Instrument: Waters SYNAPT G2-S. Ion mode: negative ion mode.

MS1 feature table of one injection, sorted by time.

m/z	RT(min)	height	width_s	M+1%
204.980	0.17	1.4e2	18	-
218.996	0.22	2.0e2	13	-
158.080	0.22	8.1e1	6	-
146.938	0.24	7.2e1	9	-
164.927	0.24	6.2e1	16	-
194.905	0.25	7.7e1	11	-
365.810	0.27	1.3e2	17	-
248.848	0.27	1.2e2	11	-
172.098	0.29	1.0e2	16	-
166.912	0.29	8.6e1	11	-
343.918	0.29	5.7e1	8	-
320.934	0.31	1.5e2	7	-
130.041	0.31	8.2e1	7	-
289.887	0.34	8.9e1	9	-
306.920	0.34	7.8e1	13	-
184.099	0.36	8.0e1	9	-
194.905	0.37	1.2e2	8	-
270.830	0.40	3.1e2	7	-
239.902	0.40	2.6e2	23	-
191.020	0.40	1.3e2	12	-
180.973	0.40	9.7e1	15	-
258.991	0.40	7.5e1	11	-
189.037	0.40	5.7e1	14	-
197.892	0.42	1.3e2	14	-
270.891	0.42	1.2e2	10	-
264.874	0.42	1.1e2	7	-
178.977	0.42	8.2e1	12	-
153.903	0.42	8.0e1	12	-
332.861	0.42	5.9e1	8	-
218.996	0.44	1.9e2	5	-
291.883	0.45	7.0e1	6	-
631.185	0.47	1.5e2	10	-
291.865	0.47	1.1e2	9	-
367.791	0.47	7.0e1	9	-
508.876	0.56	1.0e3	5	-
136.940	0.59	1.4e3	8	-
146.961	0.59	6.5e2	8	-
307.152	0.62	1.4e3	5	-
217.048	0.65	7.5e2	3	-
391.100	0.65	7.0e2	4	-
835.285	0.67	1.7e3	5	32
163.025	0.67	1.7e3	5	-
103.003	0.67	1.4e3	5	-
182.013	0.67	1.4e3	4	-
105.019	0.67	1.3e3	3	-
132.030	0.67	1.1e3	8	-
150.012	0.67	1.0e3	8	-
139.006	0.67	9.5e2	3	-
141.019	0.67	9.2e2	3	-
673.230	0.67	8.6e2	4	-
236.078	0.67	8.1e2	3	-
689.226	0.67	6.4e2	3	-
181.017	0.67	6.2e2	3	-
251.052	0.67	6.1e2	7	-
128.035	0.67	5.8e2	3	-
176.057	0.67	5.0e2	5	-
143.035	0.67	5.0e2	4	-
327.033	0.67	4.3e2	4	-
287.052	0.67	4.2e2	5	-
113.024	0.69	1.3e3	4	-
209.066	0.69	1.3e3	4	-
601.129	0.69	9.9e2	9	-
224.049	0.69	9.9e2	3	-
503.163	0.69	9.7e2	5	-
220.083	0.69	9.2e2	4	-
225.051	0.69	9.1e2	4	-
171.006	0.69	9.0e2	3	-
355.089	0.69	8.6e2	5	-
267.072	0.69	7.7e2	4	-
207.016	0.69	6.7e2	4	-
290.089	0.69	6.3e2	6	-
168.031	0.69	5.7e2	4	-
203.068	0.69	5.5e2	7	-
211.001	0.69	5.2e2	6	-
876.315	0.69	4.2e2	3	-
389.014	0.71	1.5e3	3	-
356.098	0.71	1.1e3	4	-
265.057	0.71	9.7e2	3	-
144.030	0.71	9.5e2	4	-
316.116	0.71	9.1e2	3	-
259.013	0.71	7.7e2	5	-
293.053	0.71	6.2e2	9	-
242.078	0.71	5.6e2	5	-
338.053	0.71	5.5e2	4	-
252.018	0.71	3.9e2	5	-
102.056	0.71	3.5e2	9	-
190.018	0.72	1.2e3	6	-
106.981	0.72	8.0e2	6	-
285.967	0.72	8.0e2	6	-
119.035	0.72	7.4e2	10	-
360.051	0.72	6.5e2	5	-
207.051	0.72	6.1e2	7	-
747.270	0.72	5.2e2	7	-
243.018	0.72	4.3e2	7	-
317.075	0.74	1.2e3	6	-
146.046	0.74	1.2e3	9	-
303.059	0.74	7.4e2	5	-
240.020	0.74	6.1e2	6	-
151.013	0.74	5.2e2	7	-
203.019	0.74	4.5e2	5	-
